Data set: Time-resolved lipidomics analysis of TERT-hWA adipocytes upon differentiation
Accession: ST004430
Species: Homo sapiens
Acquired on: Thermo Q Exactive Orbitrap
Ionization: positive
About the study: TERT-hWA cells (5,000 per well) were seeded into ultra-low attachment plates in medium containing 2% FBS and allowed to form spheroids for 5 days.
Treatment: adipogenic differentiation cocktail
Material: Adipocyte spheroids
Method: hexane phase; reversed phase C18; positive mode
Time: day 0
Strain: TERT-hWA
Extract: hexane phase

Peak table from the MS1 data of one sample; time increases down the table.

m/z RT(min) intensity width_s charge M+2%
269.075 14.17 5.5e4 217 - -
468.891 14.17 4.7e4 59 - -
260.194 14.21 5.1e4 19 - -
672.778 14.26 4.0e4 21 - -
480.159 14.26 3.8e4 51 - -
268.155 14.30 5.7e4 393 - -
276.181 14.30 4.3e4 32 - -
783.533 14.35 1.2e5 11 1 -
778.577 14.35 9.6e4 11 - -
799.507 14.35 6.8e4 11 - -
352.103 14.35 6.7e4 441 - -
359.254 14.35 5.2e4 72 - -
274.171 14.35 4.4e4 69 - -
399.179 14.39 6.4e4 575 - -
384.348 14.39 5.1e4 21 - -
253.216 14.39 4.6e4 61 - -
407.281 14.39 4.5e4 24 - -
336.238 14.39 3.8e4 11 - -
648.417 14.44 1.1e5 11 - -
409.272 14.44 8.7e4 120 - -
393.288 14.44 6.9e4 38 - -
751.564 14.44 5.9e4 38 - -
787.842 14.44 5.2e4 227 - -
309.284 14.44 4.9e4 158 - -
513.372 14.44 4.8e4 32 - -
421.889 14.44 4.7e4 54 - -
326.269 14.44 4.4e4 64 - -
397.184 14.44 3.6e4 32 - -
327.382 14.48 4.7e4 75 - -
276.120 14.48 4.4e4 59 - -
470.246 14.48 4.4e4 69 - -
698.792 14.48 4.1e4 21 - -
625.848 14.48 4.1e4 24 - -
582.863 14.48 4.0e4 72 - -
257.100 14.48 4.0e4 45 - -
344.035 14.48 3.6e4 27 - -
572.504 14.52 9.1e4 11 - -
479.394 14.52 5.8e4 30 - -
350.218 14.52 5.2e4 78 - -
375.214 14.52 4.8e4 64 - -
606.787 14.52 4.6e4 112 - -
529.463 14.62 1.1e5 19 - -
597.465 14.62 7.3e4 11 - -
851.561 14.66 1.3e5 11 1 -
896.620 14.66 1.3e5 13 1 -
627.497 14.66 7.6e4 11 - -
563.822 14.70 4.4e4 46 - -
672.778 14.70 3.9e4 27 - -
792.594 14.80 1.4e5 13 1 -
300.181 14.80 5.0e4 128 - -
736.543 14.80 4.9e4 30 - -
383.169 14.80 4.1e4 75 - -
536.879 14.80 3.5e4 16 - -
257.100 14.84 4.3e4 32 - -
628.195 14.88 4.0e4 19 - -
488.956 14.93 4.0e4 21 - -
800.306 14.97 1.1e5 13 - -
400.903 14.97 5.7e4 508 - -
272.259 14.97 5.0e4 488 - -
480.159 14.97 4.5e4 38 - -
888.767 14.97 4.3e4 43 - -
429.319 14.97 4.2e4 46 - -
276.181 14.97 4.1e4 35 - -
645.544 15.02 1.6e5 16 1 -
640.589 15.02 1.0e5 27 - -
694.720 15.06 7.5e4 13 - -
631.556 15.06 7.0e4 13 - -
417.378 15.06 4.6e4 61 - -
355.281 15.11 4.9e4 43 - -
513.372 15.11 3.7e4 19 - -
325.221 15.15 1.4e5 409 - -
352.234 15.15 4.9e4 86 - -
420.260 15.15 4.4e4 67 - -
305.252 15.15 4.3e4 56 - -
702.537 15.15 4.0e4 35 - -
283.176 15.15 3.8e4 45 - -
614.573 15.20 7.6e4 11 - -
274.171 15.20 5.1e4 75 - -
326.254 15.20 4.1e4 94 - -
284.186 15.20 3.7e4 46 - -
688.202 15.20 3.6e4 27 - -
421.889 15.24 4.0e4 11 - -
648.630 15.28 1.5e5 13 1 -
849.547 15.28 1.3e5 13 1 -
367.227 15.28 1.1e5 16 - -
950.668 15.28 6.2e4 11 - -
489.395 15.33 6.6e4 13 - -
455.314 15.33 5.5e4 150 - -
431.239 15.33 4.9e4 51 - -
429.320 15.33 4.0e4 19 - -
572.505 15.42 1.9e5 16 1 -
593.434 15.42 1.3e5 11 - -
600.537 15.42 7.0e4 11 - -
529.463 15.42 6.1e4 29 - -
420.969 15.46 4.1e4 24 - -
845.801 15.51 4.3e4 48 - -
399.200 15.51 3.9e4 29 - -
783.534 15.55 1.7e5 16 1 -
799.508 15.55 1.2e5 14 1 -
799.644 15.55 4.2e4 16 - -
582.863 15.55 3.7e4 32 - -
672.779 15.64 4.0e4 67 - -
702.413 15.69 4.2e4 22 - -
338.269 15.69 3.9e4 30 - -
622.615 15.73 1.6e5 13 1 -
448.351 15.73 4.3e4 86 - -
954.756 15.73 4.3e4 59 - -
555.178 15.73 3.8e4 30 - -
490.402 15.78 8.9e4 16 - -
631.811 15.78 3.7e4 16 - -
489.395 15.82 1.3e5 16 - -
506.422 15.82 5.9e4 11 - -
635.881 15.82 5.0e4 217 - -
672.526 15.82 4.2e4 21 - -
563.822 15.82 3.9e4 35 - -
819.555 15.87 1.3e5 11 - -
283.176 15.87 3.8e4 21 - -
826.657 15.91 1.4e5 11 1 -
421.889 15.91 4.0e4 13 - -
845.801 15.91 3.9e4 32 - -
481.332 15.95 1.6e5 13 - -
789.580 15.95 1.2e5 13 1 -
489.877 16.00 4.7e4 94 - -
693.838 16.00 3.9e4 19 - -
344.035 16.00 3.7e4 38 - -
806.610 16.05 9.4e4 11 - -
888.767 16.05 4.1e4 35 - -
393.288 16.05 4.0e4 27 - -
481.285 16.09 8.9e4 572 - -
397.184 16.09 4.2e4 41 - -
427.246 16.13 4.5e4 94 - -
253.216 16.13 4.3e4 67 - -
299.259 16.13 4.2e4 86 - -
327.382 16.18 4.3e4 78 - -
304.212 16.18 4.2e4 110 - -
385.154 16.23 6.3e4 436 - -
479.394 16.23 3.9e4 46 - -
834.641 16.27 1.4e5 13 1 -
855.570 16.27 9.3e4 11 - -
310.201 16.27 5.4e4 29 - -
375.214 16.27 4.7e4 83 - -
381.341 16.27 4.1e4 38 - -
322.296 16.27 3.7e4 24 - -
768.651 16.31 8.3e4 11 - -
606.788 16.31 4.9e4 201 - -
258.207 16.31 3.8e4 19 - -
271.227 16.31 3.5e4 13 - -
420.260 16.36 4.3e4 37 - -
884.620 16.40 8.5e4 11 - -
889.575 16.40 7.0e4 11 - -
283.176 16.40 4.0e4 13 - -
685.518 16.45 1.6e5 16 1 -
692.620 16.45 1.5e5 16 1 -
545.458 16.45 6.5e4 16 - -
688.522 16.45 3.6e4 16 - -
272.259 16.49 5.0e4 54 - -
687.570 16.49 4.9e4 13 - -
276.218 16.49 4.7e4 91 - -
352.234 16.49 4.6e4 21 - -
674.775 16.49 4.3e4 21 - -
442.302 16.54 7.5e4 578 - -
355.281 16.54 5.7e4 64 - -
305.252 16.54 4.1e4 16 - -
279.180 16.54 4.1e4 24 - -
300.254 16.54 3.8e4 21 - -
647.559 16.58 1.5e5 16 1 -
642.604 16.58 9.0e4 13 - -
346.032 16.58 4.6e4 67 - -
431.239 16.62 4.8e4 43 - -
954.757 16.67 4.6e4 40 - -
353.194 16.67 3.8e4 35 - -
837.560 16.71 6.8e4 11 - -
397.184 16.71 4.8e4 30 - -
293.210 16.76 5.1e4 91 - -
353.158 16.76 4.5e4 30 - -
563.822 16.76 4.4e4 22 - -
304.212 16.76 4.0e4 16 - -
351.178 16.76 3.9e4 30 - -
257.100 16.80 5.0e4 126 - -
845.801 16.80 4.1e4 19 - -
258.207 16.80 3.9e4 24 - -
427.246 16.85 4.7e4 27 - -
402.358 16.89 5.1e4 369 - -
383.169 16.89 4.8e4 48 - -
383.331 16.89 4.5e4 16 - -
562.521 16.89 4.4e4 22 - -
300.114 16.89 4.1e4 24 - -
344.035 16.89 3.8e4 43 - -
920.313 16.94 1.5e5 13 1 72
310.201 16.94 4.4e4 21 - -
309.284 16.94 4.4e4 51 - -
732.618 16.98 1.5e5 13 1 -
283.190 16.98 4.8e4 158 - -
274.189 16.98 4.3e4 27 - -
740.767 16.98 3.7e4 22 - -
674.775 16.98 3.7e4 24 - -
513.372 17.03 6.1e4 67 - -
462.147 17.03 6.0e4 169 - -
421.889 17.03 4.6e4 22 - -
276.145 17.03 3.7e4 21 - -
